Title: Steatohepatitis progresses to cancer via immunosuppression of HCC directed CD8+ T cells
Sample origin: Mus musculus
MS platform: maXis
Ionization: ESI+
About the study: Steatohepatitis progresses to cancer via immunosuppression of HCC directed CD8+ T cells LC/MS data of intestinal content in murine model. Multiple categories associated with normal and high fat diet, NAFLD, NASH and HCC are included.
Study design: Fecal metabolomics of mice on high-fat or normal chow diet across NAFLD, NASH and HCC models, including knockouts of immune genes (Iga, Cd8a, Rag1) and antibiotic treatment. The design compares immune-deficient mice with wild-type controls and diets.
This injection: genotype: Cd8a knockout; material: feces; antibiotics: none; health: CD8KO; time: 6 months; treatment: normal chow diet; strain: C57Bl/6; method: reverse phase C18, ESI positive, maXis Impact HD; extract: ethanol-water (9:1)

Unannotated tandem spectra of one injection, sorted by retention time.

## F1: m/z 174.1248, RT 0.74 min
174.1268 999
128.1134 200
155.9779 163
84.0812 135
118.9955 135
86.0964 126
160.0906 122
113.0595 110
128.1415 106
156.0372 106

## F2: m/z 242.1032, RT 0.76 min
242.1025 999
127.0530 411
99.0421 209
196.0081 163
199.9918 149
211.1523 145
140.0371 138
167.0745 135
125.0717 131
224.1006 128

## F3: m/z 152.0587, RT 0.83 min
152.0573 999
135.0978 98
106.0547 80
110.0335 69
128.0470 69
134.0525 66
136.0433 64
135.0659 62
135.0311 59
144.0974 59

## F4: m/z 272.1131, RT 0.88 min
272.1161 999
137.0472 141
159.0296 116
129.1057 102
228.0869 102
255.1386 100
138.0244 76
251.0781 76
139.0519 74
126.0651 67

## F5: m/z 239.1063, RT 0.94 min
239.1042 999
136.0782 465
165.0524 403
89.0625 296
140.0370 292
182.0869 284
223.1114 226
206.1117 218
83.0469 169
194.1552 156

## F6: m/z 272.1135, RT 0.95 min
185.1318 999
137.0464 841
270.1459 771
138.0503 753
84.0815 701
116.0688 701
168.1037 701
127.1661 613
208.0525 613
81.0321 596

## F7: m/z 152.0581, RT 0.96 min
152.0592 999
135.0325 186
77.0338 103
137.0262 88
149.0421 80
135.0948 56
133.0488 41
117.0685 32

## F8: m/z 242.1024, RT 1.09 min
242.1033 999
127.0512 870
195.0201 125
151.1210 118
216.1069 115
233.1269 115
112.0762 97
193.0030 94
194.0795 94
129.1034 90

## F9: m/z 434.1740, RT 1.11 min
137.0471 999
269.0892 126
432.2528 79
166.0875 43
319.0144 42
201.0699 38
169.0964 35
133.0482 33
418.1648 33
138.0475 32

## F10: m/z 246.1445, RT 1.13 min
86.0942 999
212.0929 953
184.0995 804
228.1243 781
200.1334 758
229.1236 643
175.1196 574
143.1292 551
131.0545 540
194.9512 517

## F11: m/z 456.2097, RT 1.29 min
438.1965 999
276.1478 484
230.1424 302
258.1365 243
137.0465 233
439.2069 171
203.1359 169
144.1068 153
275.0814 129
290.0878 123

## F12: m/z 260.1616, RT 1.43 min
242.1521 999
243.1369 939
86.0960 395
197.1311 357
132.1025 200
185.1300 185
127.0543 180
143.1180 157
143.0862 152
83.0593 135

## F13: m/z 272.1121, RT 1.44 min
272.1133 999
159.0320 97
127.0873 68
107.1440 61
202.1064 61
204.1384 61
130.0879 60
149.1367 60
255.1370 60
102.0547 58

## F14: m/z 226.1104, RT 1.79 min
226.1102 999
126.0556 296
136.0754 110
86.0953 84
133.0348 70
120.0807 68
116.0708 57
219.1170 48
175.1214 40
177.1062 40

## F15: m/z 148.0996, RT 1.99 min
148.0992 999
140.0837 462
113.0587 323
126.0671 35
98.0332 27
114.0683 26
84.0451 22
78.8810 17
111.0588 17
125.0457 16

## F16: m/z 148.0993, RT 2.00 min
148.0990 999
113.0591 311
140.0839 271
141.1071 33
126.0677 30
83.0489 29
126.1111 29
87.0016 27
126.0941 21
132.0652 21

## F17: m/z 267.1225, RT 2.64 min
267.1226 999
220.1357 248
146.0970 139
192.1037 109
120.0804 96
245.1335 73
86.0973 67
203.1248 60
191.0655 59
239.0961 54

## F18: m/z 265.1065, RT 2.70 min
265.1081 999
146.1005 121
104.0514 79
120.0820 79
186.1131 79
121.0677 72
150.0746 72
168.0854 70
84.0830 69
234.1155 69

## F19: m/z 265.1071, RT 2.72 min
265.1069 999
84.0801 120
166.0897 109
86.0938 87
120.0837 85
136.0633 75
172.0699 73
135.0847 71
177.0656 67
106.0118 63

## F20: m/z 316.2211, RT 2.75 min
314.2095 999
316.2166 696
185.1306 445
86.0963 258
157.1351 230
172.1090 222
130.0870 208
205.0983 94
159.0936 89
132.1051 60

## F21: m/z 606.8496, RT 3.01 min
606.8504 999
120.0836 343
197.1338 252
136.0785 250
604.2898 246
604.3464 223
605.3307 217
605.2700 202
129.1039 200
86.0939 184

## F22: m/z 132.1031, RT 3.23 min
132.1049 999
86.0960 748
113.9637 89
114.9651 44

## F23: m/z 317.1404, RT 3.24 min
281.1190 999
133.0648 412
282.1229 272
145.0652 186
263.1132 136
86.0949 132
187.0742 120
315.2039 99
239.1065 98
205.0877 94

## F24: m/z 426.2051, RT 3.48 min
180.1024 999
305.1870 644
424.2675 274
424.2303 234
86.0932 161
181.1081 149
306.1919 131
120.0800 128
389.2657 126
268.0801 111

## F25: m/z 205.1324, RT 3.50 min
205.1300 999
203.0485 498
180.0463 345
194.0460 321
173.0772 161
109.0978 141
160.0372 141
189.0533 125
160.1400 118
185.0383 106

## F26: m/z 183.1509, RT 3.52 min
183.1534 999
156.1392 518
159.9692 253
159.0836 118
136.0814 89
160.9475 86
86.0963 75
97.9678 75
137.0969 72
149.1376 72

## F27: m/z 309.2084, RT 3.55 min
293.2141 999
135.1196 678
309.2043 641
273.1830 596
292.2007 596
289.1801 550
86.0972 495
275.2042 495
290.1318 495
136.0763 486

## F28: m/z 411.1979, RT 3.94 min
177.0577 999
411.1993 592
409.2176 407
265.1620 286
145.0295 277
235.1399 255
409.2744 239
401.1854 207
147.0481 185
197.1341 175

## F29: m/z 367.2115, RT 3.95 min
367.2060 999
365.2839 279
365.2368 144
365.1306 139
365.2098 137
350.1796 132
119.0853 130
333.2110 125
137.0992 120
132.0701 118

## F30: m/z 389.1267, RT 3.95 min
371.1154 999
311.0925 388
195.0668 314
387.1710 275
149.0595 232
203.0746 175
190.1275 173
371.2575 170
387.2425 170
353.2112 167

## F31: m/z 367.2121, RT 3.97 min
367.2076 999
365.1957 390
365.2520 166
120.0802 157
331.2011 157
84.0829 128
300.1735 126
222.1183 112
308.7995 107
350.2109 105

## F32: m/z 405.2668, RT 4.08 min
405.2614 999
351.2371 889
403.1814 617
388.2714 595
387.2505 566
371.2599 507
369.2404 500
403.2502 485
197.1031 470
315.1787 463

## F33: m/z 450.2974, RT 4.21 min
450.2972 999
448.2861 167
110.0713 100
87.0435 84
404.2875 77
156.0792 65
447.2800 55
448.2462 49
145.1053 42
377.2795 42

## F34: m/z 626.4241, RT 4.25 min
626.4250 999
86.0947 274
216.1355 194
199.1835 176
185.1327 170
298.2123 134
624.2680 124
110.0724 121
299.1450 119
623.3142 114

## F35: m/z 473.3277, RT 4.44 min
473.3306 999
471.2827 607
144.1028 586
345.1479 548
455.3137 532
471.3242 462
470.3096 451
453.2992 441
149.1359 435
158.1111 419

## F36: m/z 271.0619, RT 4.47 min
271.0609 999
269.0493 58
260.1344 56
249.1216 52
198.0651 48
153.0214 40
183.0396 36
241.0506 35
138.0713 34
260.8707 33

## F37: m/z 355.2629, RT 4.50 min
355.2609 999
353.2536 406
173.1351 303
145.1041 294
353.1887 272
271.1654 268
313.1852 245
335.1747 241
199.1483 227
163.1496 205

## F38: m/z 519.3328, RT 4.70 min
501.3167 999
517.3217 999
161.1356 880
483.3203 880
173.1338 820
465.3028 802
473.3417 719
455.3162 610
437.3053 555
203.1480 500

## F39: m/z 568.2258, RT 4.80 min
545.2094 999
527.1978 494
411.2232 425
447.2465 290
429.2375 285
546.2109 243
393.2136 210
412.2301 173
509.1931 144
528.1924 95

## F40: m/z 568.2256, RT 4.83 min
545.2083 999
527.1994 638
411.2231 475
429.2295 409
546.2117 306
447.2434 264
528.2058 207
393.2078 171
509.1909 153
465.2592 134

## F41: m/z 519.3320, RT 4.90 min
501.3243 999
519.3260 531
517.3112 463
500.3217 291
502.3280 284
121.1016 224
483.3043 219
437.3096 211
159.1140 195
263.1645 195

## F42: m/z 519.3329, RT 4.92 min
519.3286 999
501.3233 990
517.3132 929
175.1505 916
483.3081 679
502.3335 530
173.1346 474
502.2774 474
484.3095 446
233.1514 432

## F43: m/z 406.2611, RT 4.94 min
406.2601 999
96.0450 237
371.2583 233
387.2530 230
389.2708 228
388.2485 156
335.2438 96
354.2508 92
169.1049 84
107.0860 81

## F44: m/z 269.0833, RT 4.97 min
269.0824 999
197.0591 113
254.0637 102
119.0917 70
250.1920 69
210.1372 67
131.0846 63
237.0546 58
255.0571 58
182.0765 54

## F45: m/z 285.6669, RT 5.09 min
224.1282 999
233.1333 655
215.1218 581
260.1515 574
272.1581 379
242.1388 372
251.1461 370
274.1599 307
206.1171 233
171.0934 209

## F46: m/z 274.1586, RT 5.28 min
215.1176 999
197.1392 951
272.1537 856
202.1378 682
109.1078 634
149.9785 602
164.0769 602
262.8935 602
205.1152 571
223.1187 571

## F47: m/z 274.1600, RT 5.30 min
272.1571 999
224.1260 939
233.1334 814
274.1567 679
255.1672 455
167.0881 390
264.1431 375
260.1479 360
215.1217 305
267.0924 295

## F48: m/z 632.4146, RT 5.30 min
632.4166 999
447.2447 589
429.2317 262
355.2619 258
465.2477 210
629.4141 148
432.1922 146
630.4139 138
629.3349 127
373.2766 124

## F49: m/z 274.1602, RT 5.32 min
224.1338 999
233.1361 515
272.1591 310
263.1603 294
119.0854 273
249.1225 242
85.0661 189
206.0848 179
189.0969 174
206.1170 168

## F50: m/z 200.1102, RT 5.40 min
200.1089 999
178.1169 98
181.0882 95
131.0795 93
147.0923 73
158.9721 62
167.1096 59
118.9427 56
85.0984 48
111.0580 42

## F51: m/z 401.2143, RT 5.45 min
308.1715 999
401.2174 803
383.1998 774
222.1862 570
399.3198 506
280.1749 451
383.3356 276
240.1961 251
262.1804 230
309.1657 225

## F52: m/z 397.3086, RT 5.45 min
397.3103 999
379.2954 376
280.1752 294
395.2560 280
332.2745 233
95.0852 226
163.0809 222
361.2873 219
240.0929 212
239.0934 202

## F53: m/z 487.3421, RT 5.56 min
487.3379 999
485.3195 569
133.1018 540
187.1500 503
469.3008 496
185.1349 470
233.1570 455
423.2910 441
159.1165 437
173.1351 422

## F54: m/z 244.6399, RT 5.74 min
233.1316 999
242.1388 762
224.1221 256
225.1632 109
164.0863 106
191.1048 106
161.1170 103
191.0753 103
121.1003 100
233.0787 100

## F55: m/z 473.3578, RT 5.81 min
473.3635 999
455.3194 410
173.1340 404
409.3114 360
437.3414 310
471.3191 310
471.3529 310
203.1841 258
161.1367 245
187.1483 239

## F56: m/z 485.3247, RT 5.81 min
485.3310 999
187.1487 575
483.2977 480
467.3180 467
161.1384 364
471.3367 317
135.1180 313
171.1201 304
211.1451 296
245.1556 291

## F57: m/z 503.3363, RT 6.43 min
503.3310 999
145.1006 675
485.3249 504
501.3582 440
467.3106 418
500.3478 389
439.3277 359
421.3130 354
247.1729 252
184.0744 248

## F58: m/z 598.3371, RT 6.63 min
208.0620 999
162.0574 946
355.2632 397
190.0489 222
299.2608 142
146.0616 117
357.2729 89
596.3492 84
582.3337 80
163.0592 79

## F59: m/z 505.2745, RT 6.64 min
505.2736 999
179.0508 783
162.0236 382
76.0224 250
145.1010 241
503.3711 203
503.2563 195
410.2158 171
129.0721 162
503.3243 162

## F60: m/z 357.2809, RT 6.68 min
357.2804 999
133.1062 123
175.1488 105
201.1676 96
81.0690 81
203.1870 78
147.1188 77
189.1694 75
107.0853 74
275.2115 74

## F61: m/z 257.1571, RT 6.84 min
234.1413 999
225.1333 797
246.1470 561
233.1368 209
145.1014 169
243.1431 166
237.1495 152
178.1001 143
255.1543 137
170.0814 129

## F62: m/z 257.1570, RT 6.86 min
234.1390 999
225.1335 702
246.1471 678
237.1448 310
170.0789 172
207.1244 168
184.0964 155
171.0857 129
93.0696 118
164.0782 116

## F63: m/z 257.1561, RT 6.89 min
246.1495 999
234.1394 862
225.1367 790
243.1432 399
177.0854 273
216.1358 270
107.0841 228
81.0688 201
170.0781 198
198.1141 194

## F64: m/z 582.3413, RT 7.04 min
192.0673 999
146.0610 435
355.2621 354
174.0567 294
193.0678 152
155.0115 62
564.3297 55
337.2690 54
546.3205 48
128.0502 45

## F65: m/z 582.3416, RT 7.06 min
192.0666 999
146.0619 584
355.2682 457
174.0554 267
356.2695 183
213.1645 71
155.0118 56
263.2377 56
147.0705 55
193.0704 53

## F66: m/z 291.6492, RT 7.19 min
240.1001 999
184.0765 779
104.1057 682
149.0220 646
198.9724 560
149.0605 487
262.1131 414
95.0520 390
86.0960 366
163.0785 341

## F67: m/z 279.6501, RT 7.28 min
184.0744 999
104.1082 728
125.0006 430
118.9234 344
112.9930 312
136.9336 294
154.9438 294
228.9782 294
240.1003 271
216.9833 267

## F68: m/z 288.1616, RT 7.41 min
240.0997 999
277.1571 629
88.0381 508
228.9827 375
184.0726 362
268.1536 319
125.0018 301
154.9407 267
286.3156 254
136.9314 241

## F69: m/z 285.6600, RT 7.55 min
277.1577 999
184.0729 881
198.9655 290
112.9921 245
277.1158 241
154.9437 220
265.1393 216
136.9222 200
192.9662 188
240.1089 167

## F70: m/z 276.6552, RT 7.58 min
184.0742 999
214.9400 638
149.1431 583
180.9583 583
172.9472 472
255.2096 458
173.1228 430
104.1060 416
244.1406 416
154.9528 389

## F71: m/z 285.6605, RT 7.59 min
184.0744 999
136.9334 777
131.0005 555
172.9564 486
198.9682 449
277.1509 418
154.9420 365
104.1081 317
267.8723 285
244.0275 264

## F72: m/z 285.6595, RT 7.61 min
184.0778 999
277.1514 835
268.1555 500
104.1069 493
210.9699 467
240.1034 368
112.9911 355
276.7669 342
167.0482 329
162.9512 322

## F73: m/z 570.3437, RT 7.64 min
570.3444 999
516.3096 851
158.0821 294
568.3361 293
122.0614 291
184.0751 284
176.0926 250
517.3128 214
509.2697 185
220.0364 167

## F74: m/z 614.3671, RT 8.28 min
614.3682 999
341.3082 959
158.0819 396
560.3383 320
176.0948 302
342.3095 199
122.0614 188
140.0713 172
611.2919 151
561.3387 102

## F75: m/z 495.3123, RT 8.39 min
155.0120 999
229.0498 781
495.3133 552
184.0771 328
327.2939 262
173.0228 257
98.9849 231
104.1061 163
247.0580 147
353.3055 140

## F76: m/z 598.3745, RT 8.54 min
544.3412 999
598.3725 942
283.2635 419
158.0825 408
122.0605 379
220.0376 268
176.0918 259
140.0732 257
184.0764 173
545.3399 131

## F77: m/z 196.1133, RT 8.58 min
149.0143 999
196.1138 799
131.0039 613
81.0684 199
107.0848 184
167.0247 146
135.1175 139
111.1201 116
95.0825 103
149.1376 93

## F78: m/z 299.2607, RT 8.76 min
299.2609 999
253.2562 204
282.2564 169
297.3301 153
111.1154 137
297.2707 137
261.1308 119
161.1355 108
256.1948 106
279.1652 106

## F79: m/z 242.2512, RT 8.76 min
242.2504 999
232.1530 108
130.1287 91
196.1143 83
205.2006 81
83.0862 53
172.1711 53
85.0997 48

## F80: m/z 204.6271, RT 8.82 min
193.1197 999
149.0117 274
131.0034 255
167.0263 206
184.1236 118
190.1030 79
150.0196 74
127.1160 64
153.1286 53
192.1417 53

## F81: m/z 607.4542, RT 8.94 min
607.4553 999
337.2375 128
165.0920 121
217.1455 78
605.4199 60
166.0967 50
385.2501 46
604.3584 44
130.0874 42
184.0749 40

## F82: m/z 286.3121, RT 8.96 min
286.3113 999
85.0999 135
259.1935 122
284.3270 104
85.0637 86
169.9207 83
161.1362 78
229.1959 75
134.0732 73
143.0973 73

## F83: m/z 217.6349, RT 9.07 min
206.1279 999
197.1214 808
131.0020 719
149.0123 675
167.0243 368
79.0524 338
198.1293 249
98.9742 170
93.0703 143
153.1673 143

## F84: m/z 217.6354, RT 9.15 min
206.1272 999
197.1240 912
149.0123 580
167.0246 361
131.0026 326
123.1177 151
133.1001 120
81.0690 117
95.0846 92
93.0702 72

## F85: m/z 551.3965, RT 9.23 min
374.2594 999
374.7615 435
337.2060 278
197.1217 87
375.2610 87
551.3970 85
184.0755 80
131.0022 62
338.2095 57
319.1987 55

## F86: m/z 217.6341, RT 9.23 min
197.1220 999
206.1259 924
149.0141 505
167.0227 242
131.0017 236
81.0682 117
168.0264 103
123.1170 99
95.0845 93
207.1236 88

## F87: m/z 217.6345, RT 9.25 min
206.1257 999
197.1223 762
149.0132 572
131.0019 357
95.0851 195
167.0201 119
199.1202 112
81.0680 93
123.1210 65
150.0171 64

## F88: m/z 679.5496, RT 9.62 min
353.2680 999
349.2733 439
350.2713 119
354.2712 110
515.3980 44
350.7617 26
515.8994 21

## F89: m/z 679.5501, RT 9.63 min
353.2692 999
349.2742 452
350.2746 151
354.2732 111
351.2744 23
515.4023 23

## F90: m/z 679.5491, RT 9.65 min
353.2684 999
349.2733 410
354.2721 120
350.2743 100
515.3972 31

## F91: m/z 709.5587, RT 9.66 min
353.2685 999
379.2834 873
380.2870 239
354.2703 195
377.2676 70
349.2732 34
378.2731 29
383.1704 29
350.2771 28
363.7685 23

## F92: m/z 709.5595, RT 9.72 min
353.2682 999
379.2844 854
354.2717 189
380.2866 173
363.2709 42
349.2722 42
350.2759 41
355.2752 24
184.0754 21
381.2891 21

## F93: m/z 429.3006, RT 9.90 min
429.3016 999
427.3593 418
409.3539 306
120.0810 205
201.1660 199
215.1800 172
193.1596 145
166.0885 129
410.3486 125
147.1206 121

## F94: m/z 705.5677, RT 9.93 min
349.2727 999
184.0743 391
379.2833 324
350.2812 169
705.5694 57
703.5793 56
346.2477 52
380.2909 40
703.4832 39
345.2466 31

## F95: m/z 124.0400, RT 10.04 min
124.0405 999
96.0452 17

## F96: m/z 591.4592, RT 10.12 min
591.4588 999
533.2561 97
589.5206 55
321.2389 50
505.2208 50
460.2332 41
461.2318 39
534.2604 37
293.2078 34
589.4759 31

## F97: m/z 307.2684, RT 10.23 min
289.2527 999
108.0876 897
135.1157 871
195.1503 820
182.1325 794
81.0716 743
154.1224 717
98.0602 692
161.1343 692
107.0850 666

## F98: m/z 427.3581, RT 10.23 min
427.3547 999
165.0912 388
166.0936 151
425.3106 151
345.2966 126
191.1807 124
425.3464 122
425.3788 116
189.1614 114
176.1193 103

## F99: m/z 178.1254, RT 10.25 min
178.1249 999
119.0479 192
109.1017 112
152.1162 102
149.0924 75
167.0292 72
132.0608 69
133.0476 64
91.0551 61
149.0127 56

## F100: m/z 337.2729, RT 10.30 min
337.2726 999
331.2165 18
335.3027 17
313.2602 12
335.2396 11
286.9007 9
215.1907 8
146.0701 8
289.2545 8
335.2009 8
